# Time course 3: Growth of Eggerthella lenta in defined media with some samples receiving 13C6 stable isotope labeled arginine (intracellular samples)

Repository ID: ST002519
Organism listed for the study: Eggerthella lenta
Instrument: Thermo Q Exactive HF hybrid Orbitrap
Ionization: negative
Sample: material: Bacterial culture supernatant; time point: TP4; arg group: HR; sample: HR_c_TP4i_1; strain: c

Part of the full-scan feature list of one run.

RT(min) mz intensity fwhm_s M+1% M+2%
1.03 215.869 1.5e5 1 - -
1.03 249.922 1.2e5 1 - -
1.03 140.986 1.1e5 4 - -
1.03 230.967 8.3e4 5 - -
1.03 355.850 8.3e4 1 - -
1.03 204.932 8.3e4 5 - -
1.03 202.929 7.6e4 4 - -
1.03 141.934 7.6e4 1 - -
1.03 225.897 7.5e4 5 - -
1.03 379.866 7.4e4 1 - -
1.03 365.849 7.1e4 1 - -
1.03 212.017 7.0e4 8 - -
1.03 172.958 6.7e4 2 - -
1.03 205.923 6.1e4 1 - -
1.03 175.929 6.0e4 2 - -
1.03 100.954 5.6e4 4 - -
1.03 87.925 5.5e4 3 - -
1.03 186.934 5.1e4 5 - -
1.03 221.875 4.9e4 2 - -
1.03 323.873 4.9e4 1 - -
1.03 131.091 4.8e4 2 - -
1.03 309.859 4.8e4 2 - -
1.03 157.931 4.7e4 3 - -
1.03 246.864 4.5e4 2 - -
1.03 320.865 4.4e4 2 - -
1.03 229.916 4.1e4 2 - -
1.03 368.858 4.1e4 4 - -
1.03 104.928 4.0e4 2 - -
1.03 194.906 3.9e4 2 - -
1.03 265.912 3.8e4 3 - -
1.03 360.881 3.8e4 14 - -
1.03 246.928 3.3e4 4 - -
1.03 129.976 3.0e4 4 - -
1.03 223.872 2.8e4 4 - -
1.03 63.962 1.7e4 4 - -
1.04 240.911 1.9e5 2 - -
1.04 164.072 1.7e5 18 12 -
1.04 233.930 1.6e5 7 - -
1.04 349.868 1.5e5 5 - -
1.04 168.989 1.4e5 3 - -
1.04 198.033 1.3e5 2 - -
1.04 147.939 1.1e5 5 - -
1.04 249.150 1.1e5 2 - -
1.04 321.872 1.0e5 2 - -
1.04 390.871 1.0e5 5 33 -
1.04 180.919 9.8e4 2 - -
1.04 366.858 9.5e4 5 - -
1.04 348.860 9.2e4 2 - -
1.04 188.941 8.9e4 4 - -
1.04 152.035 8.7e4 2 - -
1.04 212.979 7.7e4 3 - -
1.04 307.856 7.0e4 4 - -
1.04 334.864 6.8e4 2 - -
1.04 174.956 5.6e4 2 - -
1.04 123.902 5.5e4 2 - -
1.04 311.223 5.5e4 2 - -
1.04 297.243 5.0e4 3 - -
1.04 213.917 4.6e4 4 - -
1.04 222.914 4.6e4 3 - -
1.04 335.862 4.6e4 2 - -
1.04 108.936 4.6e4 10 - -
1.04 183.898 4.6e4 3 - -
1.04 482.790 4.4e4 2 - -
1.04 272.039 4.2e4 2 - -
1.04 215.074 3.8e4 11 - -
1.04 60.475 3.7e4 4 - -
1.04 383.848 3.3e4 2 - -
1.04 178.916 3.1e4 2 - -
1.04 493.820 3.0e4 3 - -
1.04 351.868 2.5e4 5 - -
1.04 214.082 2.5e4 4 - -
1.04 110.934 2.2e4 5 - -
1.04 218.964 2.2e4 4 - -
1.05 186.906 1.1e5 3 - -
1.05 197.890 9.3e4 5 - -
1.05 277.145 8.4e4 2 - -
1.05 212.131 6.7e4 8 - -
1.05 219.022 6.7e4 2 - -
1.05 191.928 6.0e4 17 - -
1.05 84.991 3.9e4 4 - -
1.05 431.313 3.8e4 2 - -
1.05 283.192 3.8e4 2 - -
1.05 148.044 3.1e4 3 - -
1.05 183.005 3.0e4 3 - -
1.05 124.955 1.9e4 4 - -
1.05 132.896 1.6e4 2 - -
1.06 271.228 1.7e5 3 - -
1.06 209.155 7.3e4 2 - -
1.06 117.056 5.9e4 10 - -
1.06 210.077 5.8e4 3 - -
1.06 101.024 5.0e4 20 - -
1.06 297.171 4.6e4 2 - -
1.06 128.072 4.3e4 14 - -
1.06 212.087 4.3e4 3 - -
1.06 118.030 3.7e4 11 - -
1.06 285.909 3.0e4 5 - -
1.06 153.900 3.0e4 3 - -
1.06 199.134 2.9e4 3 - -
1.07 127.040 1.5e5 3 - -
1.07 185.082 7.2e4 4 - -
